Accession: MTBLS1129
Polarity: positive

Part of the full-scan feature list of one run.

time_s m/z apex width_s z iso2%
462 752.531 1.1e4 11 1 -
462 443.252 9.5e3 58 - -
462 340.162 8.0e3 3 - -
462 846.534 6.6e3 11 1 -
462 344.240 6.1e3 4 - -
462 728.565 5.4e3 24 - -
462 742.553 3.9e3 7 - -
462 824.532 3.5e3 2 - -
462 334.161 2.9e3 4 - -
462 261.127 6.4e3 4 - -
462 424.488 4.6e3 3 1 -
462 265.250 7.3e3 3 - -
462 357.299 6.6e3 3 - -
462 625.517 2.9e3 24 - -
462 247.167 2.8e3 2 - -
463 340.293 3.7e3 4 - -
463 770.608 5.3e3 32 - -
463 341.304 4.7e3 17 - -
463 218.148 3.3e3 2 - -
463 526.322 2.6e3 3 - -
464 623.313 6.1e3 16 - -
464 415.234 3.7e3 3 1 -
464 601.520 3.1e3 6 - -
464 165.091 8.2e3 3 - -
464 716.548 3.8e3 4 - -
464 415.227 3.8e3 3 1 -
464 866.515 3.1e3 8 - -
464 485.585 7.8e3 2 - -
464 501.334 4.7e3 3 - -
464 353.265 3.5e3 4 - -
464 247.163 3.0e3 3 - -
465 236.070 3.8e3 9 - -
465 399.258 3.3e3 16 - -
465 672.524 5.1e3 3 1 -
465 429.354 3.7e3 4 - -
465 230.141 3.4e3 4 - -
465 583.322 3.0e3 7 - -
465 748.524 2.6e3 21 - -
465 400.304 4.1e3 25 - -
465 399.250 3.1e3 4 - -
466 850.559 4.1e3 3 - -
466 560.411 3.7e3 24 1 -
466 384.310 3.2e3 6 - -
467 361.234 1.4e4 46 - -
467 472.366 5.7e3 2 - -
467 904.481 5.7e3 2 - -
467 915.540 5.0e3 8 - -
467 515.356 3.8e3 24 - -
467 731.596 3.5e3 3 - -
467 824.553 3.5e3 4 - -
467 622.443 2.8e3 30 - -
467 510.354 1.2e4 4 1 -
467 511.356 3.2e3 2 - -
467 230.144 2.9e3 3 - -
467 882.488 2.7e3 6 - -
467 665.465 8.5e3 50 - -
467 210.126 7.1e3 3 - -
467 865.519 5.0e3 16 1 -
467 284.910 3.1e3 10 - -
467 256.263 2.8e3 3 - -
467 599.509 2.7e3 3 - -
468 574.383 4.4e3 4 1 -
468 516.388 4.4e3 8 - -
468 190.105 2.7e3 4 - -
468 584.473 6.9e3 3 1 -
468 538.483 4.6e3 2 - -
468 460.270 3.5e3 20 - -
468 104.106 2.9e3 25 - -
468 708.489 1.2e4 62 1 9
468 552.403 8.1e3 3 1 -
468 331.262 8.6e3 3 - -
468 471.332 4.4e3 19 - -
468 445.335 4.1e3 36 - -
469 438.500 8.8e3 3 1 -
469 375.227 5.3e3 3 - -
469 441.249 6.1e3 3 1 -
469 437.190 4.7e3 48 1 -
469 414.272 3.1e3 10 - -
469 247.241 8.6e3 3 1 -
469 540.446 7.5e3 3 1 -
469 471.327 3.9e3 3 - -
469 559.379 2.7e3 7 - -
470 536.371 1.2e4 3 - -
470 605.549 5.8e3 18 - -
470 558.353 5.1e3 3 - -
470 362.237 3.5e3 32 - -
470 742.552 3.3e3 2 1 -
470 545.399 3.3e3 3 - -
470 578.416 6.2e3 8 1 -
470 494.316 7.5e3 32 - -
470 236.070 4.9e3 7 - -
471 802.537 7.4e3 6 - -
471 501.375 4.8e3 4 - -
471 289.250 4.0e3 3 - -
471 345.207 2.6e3 3 - -
471 363.182 1.4e4 3 1 39
471 744.578 1.3e4 16 - -
471 752.533 7.5e3 2 - -
471 351.224 6.4e3 3 - -
471 496.422 4.8e3 4 - -
471 730.539 4.8e3 15 - -
471 137.106 2.8e3 16 - -
471 734.567 2.8e3 10 - -
471 167.987 4.7e3 88 - -
471 731.602 3.6e3 16 - -
472 457.349 5.7e3 4 1 -
472 91.008 3.6e3 24 - -
472 796.624 3.4e3 19 - -
472 452.394 2.7e3 4 - -
472 355.067 6.0e3 3 - -
472 387.305 4.0e3 3 - -
472 767.549 3.7e3 2 - -
472 91.504 1.7e4 27 - -
472 559.133 1.5e4 3 1 35
472 165.989 1.1e4 97 - -
472 371.102 7.2e3 3 1 -
472 742.534 3.7e3 4 - -
472 182.960 3.4e3 19 - -
472 391.341 2.7e3 2 - -
473 100.956 7.7e3 26 - -
473 69.994 4.7e3 24 - -
473 824.552 3.7e3 3 - -
473 866.514 3.4e3 8 - -
473 218.148 3.3e3 6 - -
473 835.657 4.3e3 11 - -
473 220.023 3.5e3 4 - -
473 182.964 3.4e3 4 - -
473 166.105 5.4e3 7 - -
473 909.546 3.1e3 10 - -
473 865.516 5.9e3 26 - -
473 471.332 4.5e3 20 - -
473 89.507 3.7e3 38 - -
474 867.540 9.5e3 37 - -
474 893.550 4.5e3 3 - -
474 814.567 2.9e3 3 - -
474 489.361 7.8e3 49 - -
474 280.095 4.8e3 23 - -
474 145.954 4.1e3 25 - -
474 247.167 4.0e3 9 - -
474 862.507 3.1e3 35 - -
474 905.483 5.4e3 25 - -
474 882.493 2.9e3 23 1 54
474 177.111 2.7e3 6 - -
475 99.512 1.2e4 63 - -
475 406.265 6.7e3 27 - -
475 915.544 5.4e3 23 1 -
475 452.517 4.9e3 3 1 -
475 560.415 4.2e3 8 - -
475 220.026 3.7e3 5 - -
475 177.116 2.7e3 6 - -
475 944.461 2.6e3 11 - -
475 868.542 4.1e3 35 - -
475 410.764 3.4e3 5 - -
475 863.506 2.8e3 35 - -
475 186.980 6.1e3 25 - -
475 280.098 4.3e3 3 - -
476 802.537 7.0e3 4 - -
476 866.527 3.4e3 3 - -
476 864.505 2.7e3 25 - -
476 428.335 9.0e3 16 - -
476 742.549 4.0e3 4 - -
476 143.959 1.0e4 25 - -
476 328.319 4.8e3 3 - -
477 472.360 7.5e3 12 - -
477 701.563 3.7e3 1 - -
477 100.510 5.3e3 24 - -
477 384.306 3.5e3 14 - -
477 182.963 2.9e3 3 - -
477 534.391 2.6e3 37 - -
477 184.985 1.6e4 24 - -
477 217.104 8.3e3 111 - -
477 723.520 3.5e3 3 - -
477 515.359 3.2e3 7 - -
477 190.107 2.8e3 20 - -
477 327.201 2.6e3 8 - -
478 824.533 3.9e3 7 - -
478 400.309 3.7e3 3 - -
478 164.116 2.7e3 21 - -
478 229.139 8.8e3 23 - -
478 92.503 2.7e3 30 - -
478 667.560 5.6e3 3 1 -
478 604.437 2.9e3 12 - -
479 427.304 6.3e3 47 - -
479 850.551 5.5e3 15 - -
479 189.112 3.6e3 72 - -
479 315.195 2.7e3 6 - -
479 563.418 9.8e3 2 - -
479 585.401 8.4e3 3 1 -
480 229.143 7.2e3 2 - -
480 284.910 3.1e3 9 - -
480 111.020 5.5e3 28 - -
480 391.193 2.8e3 2 - -
480 332.332 1.6e4 1 - -
480 312.326 1.2e4 3 - -
480 389.200 9.9e3 2 - -
480 241.883 9.2e3 2 - -
480 132.054 2.7e3 8 - -
481 333.279 1.5e4 3 1 -
481 542.357 1.1e4 4 1 -
481 746.596 8.8e3 53 - -
481 377.242 6.6e3 2 - -
481 496.370 4.3e3 6 - -
481 329.271 4.1e3 21 - -
481 774.545 3.5e3 15 - -
481 744.577 1.4e4 20 - -
481 866.529 2.9e3 5 - -
481 422.301 5.8e3 6 1 -
481 466.532 5.4e3 3 - -
481 891.534 5.2e3 22 - -
481 760.868 4.6e3 36 - -
481 247.163 4.0e3 3 - -
481 824.552 3.8e3 4 - -
481 750.536 3.3e3 38 - -
481 321.314 2.9e3 7 - -
481 578.416 2.9e3 15 - -
481 670.427 2.9e3 7 - -
482 904.474 7.8e3 24 - -
482 851.560 2.6e3 9 - -
482 515.350 2.9e3 3 - -
482 745.594 5.9e3 48 - -
482 280.095 4.4e3 6 - -
482 163.097 4.1e3 60 - -
482 906.485 3.3e3 32 1 -
482 282.277 3.0e3 19 - -
482 327.195 2.6e3 8 - -
483 354.283 7.4e3 3 - -
483 472.363 6.6e3 6 1 -
483 706.588 5.2e3 31 1 -
483 813.683 4.6e3 39 1 -
483 445.336 4.5e3 16 - -
483 561.407 6.9e3 3 1 -
483 539.419 5.8e3 3 - -
483 560.410 5.2e3 2 - -
483 137.106 3.2e3 17 - -
483 747.599 3.1e3 40 - -
483 399.250 2.9e3 5 - -
483 866.512 2.9e3 14 - -
483 774.610 3.6e3 3 - -
484 772.612 5.9e3 53 - -
484 770.609 5.8e3 9 - -
484 734.588 2.8e3 8 - -
484 730.541 4.1e3 12 - -
484 218.148 3.6e3 7 - -
484 909.542 2.6e3 7 - -
485 905.476 4.0e3 3 - -
485 248.055 3.5e3 18 - -
485 396.346 3.5e3 3 1 -
485 795.589 4.2e3 4 - -
485 701.561 7.8e3 4 - -
485 846.536 7.8e3 22 - -
485 796.517 7.4e3 31 - -
485 706.590 5.4e3 18 - -
485 220.023 4.6e3 13 - -
485 599.504 4.4e3 4 - -
485 597.338 2.8e3 10 1 -
486 626.394 6.6e3 32 1 -
486 393.215 5.6e3 4 1 -
486 852.559 3.5e3 3 - -
486 414.271 3.2e3 10 - -
486 352.191 3.1e3 2 - -
486 755.530 2.9e3 2 - -
486 356.191 2.9e3 2 - -
486 136.020 6.2e3 31 - -
486 714.444 2.6e3 6 - -
486 414.266 3.3e3 5 - -
486 774.542 2.8e3 10 - -
487 762.602 1.3e4 8 - -
487 218.151 3.7e3 3 - -
487 158.153 4.1e3 26 - -
487 515.359 2.9e3 4 - -
487 480.546 2.7e3 3 - -
487 642.515 2.7e3 3 - -
488 546.394 3.4e3 6 1 -
488 234.040 1.6e4 35 - -
488 301.074 8.0e3 13 1 -
488 713.443 6.2e3 41 - -
488 384.207 2.6e3 4 - -
488 794.588 1.7e4 7 1 -
488 854.564 1.5e4 6 1 -
488 413.266 1.4e4 17 - -
488 856.575 1.3e4 3 1 25
488 808.873 1.3e4 3 - -
488 848.538 1.3e4 7 1 -
488 681.574 1.2e4 3 1 -
488 783.074 1.2e4 3 - -
488 728.566 1.1e4 6 - -
488 798.538 9.9e3 34 - -
488 815.583 9.0e3 3 - -
488 450.291 8.6e3 76 1 -
488 898.551 7.7e3 7 1 -
488 764.547 7.0e3 3 1 -
488 805.210 6.0e3 2 - -
488 725.830 5.5e3 2 - -
488 824.532 4.5e3 13 - -
488 349.183 4.2e3 64 - -
488 830.858 3.8e3 2 - -
488 414.274 3.4e3 9 - -
488 638.448 3.0e3 12 - -
488 749.512 2.9e3 6 - -
488 896.533 2.8e3 7 1 -
489 380.209 1.8e4 4 1 37
489 752.524 1.3e4 8 - -
489 339.181 1.3e4 4 1 35
489 780.832 1.2e4 3 - -
489 669.416 1.2e4 37 1 -
489 816.585 9.8e3 3 1 -
489 701.556 9.1e3 16 1 -
489 876.567 9.1e3 7 1 24
489 666.479 7.0e3 12 1 18
489 835.662 6.9e3 18 - -
489 793.562 6.5e3 4 - -
489 247.241 6.2e3 3 - -
489 599.502 6.0e3 3 1 -
489 818.596 5.6e3 7 - -
489 283.261 5.5e3 2 - -
489 740.550 5.5e3 3 - -
489 771.496 5.1e3 8 - -
489 742.534 5.1e3 15 - -
489 721.472 5.0e3 6 - -
489 639.494 4.0e3 13 1 -
489 465.242 3.7e3 4 - -
489 553.313 2.8e3 11 1 -
489 722.498 2.6e3 9 - -
489 494.317 9.9e3 24 - -
489 378.208 6.5e3 4 1 -
489 741.532 6.5e3 27 - -
489 465.234 4.4e3 8 - -
489 327.225 4.0e3 3 - -
489 797.516 3.4e3 55 - -
489 598.485 3.2e3 3 - -
489 600.497 2.7e3 3 - -
489 604.443 2.6e3 6 - -
489 651.566 7.6e3 4 1 -
489 730.524 2.8e3 3 - -
490 813.686 3.5e3 14 - -
490 677.559 2.8e3 4 - -
490 399.255 2.7e3 3 - -
490 559.412 3.2e3 2 - -
491 554.463 4.1e3 4 - -
491 218.151 3.8e3 9 - -
491 339.345 3.5e3 15 - -
491 292.113 3.1e3 17 - -
491 425.214 9.9e3 39 - -
491 236.070 6.6e3 34 - -
491 354.283 8.0e3 29 - -
491 512.502 5.4e3 5 1 -
491 719.624 4.6e3 4 1 -
491 399.249 3.5e3 2 - -
491 337.103 3.1e3 13 - -
491 510.436 2.9e3 3 - -
491 383.203 1.1e4 22 - -
491 515.385 3.6e3 2 - -
491 215.093 3.2e3 48 - -
492 788.621 1.3e4 2 - -
492 516.383 3.4e3 5 - -
492 194.153 1.6e4 147 - -
492 400.304 4.1e3 21 - -
492 271.151 2.6e3 4 - -
493 789.621 4.7e3 12 - -
493 734.564 3.0e3 13 - -
493 788.603 1.2e4 4 - -
493 494.566 1.1e4 3 1 -
494 762.588 1.2e4 7 - -
494 665.461 6.5e3 22 - -
494 428.335 5.8e3 11 - -
494 220.023 4.9e3 4 - -
494 865.532 3.7e3 3 1 -
494 421.231 3.4e3 15 - -
494 876.561 2.9e3 6 - -
494 357.137 7.9e3 48 - -
494 471.332 4.1e3 14 - -
494 579.423 2.6e3 3 2 -
494 384.305 2.9e3 8 - -
494 327.196 2.7e3 26 - -
495 100.075 2.8e3 118 - -
495 235.043 2.7e3 4 - -
495 137.106 3.7e3 11 - -
496 762.602 1.0e4 3 - -
496 359.239 7.4e3 62 - -
496 162.102 3.7e3 130 - -
496 399.255 3.2e3 3 - -
496 568.566 2.8e3 5 - -
496 744.581 8.0e3 6 - -
496 165.111 3.9e3 32 - -
496 478.329 2.6e3 14 - -
497 516.383 4.0e3 7 - -
497 230.141 3.2e3 3 - -
497 610.577 4.6e3 4 1 -
497 150.101 4.3e3 62 - -
497 336.326 1.3e4 3 1 -
497 406.264 5.6e3 23 - -
497 829.541 3.8e3 3 - -
498 472.358 6.1e3 8 - -
498 357.137 8.2e3 36 - -
498 220.023 4.4e3 2 - -
499 706.585 3.0e3 3 - -
499 271.154 2.5e3 2 - -
500 445.336 3.6e3 7 - -
500 229.139 9.5e3 20 - -
500 770.608 2.9e3 11 - -
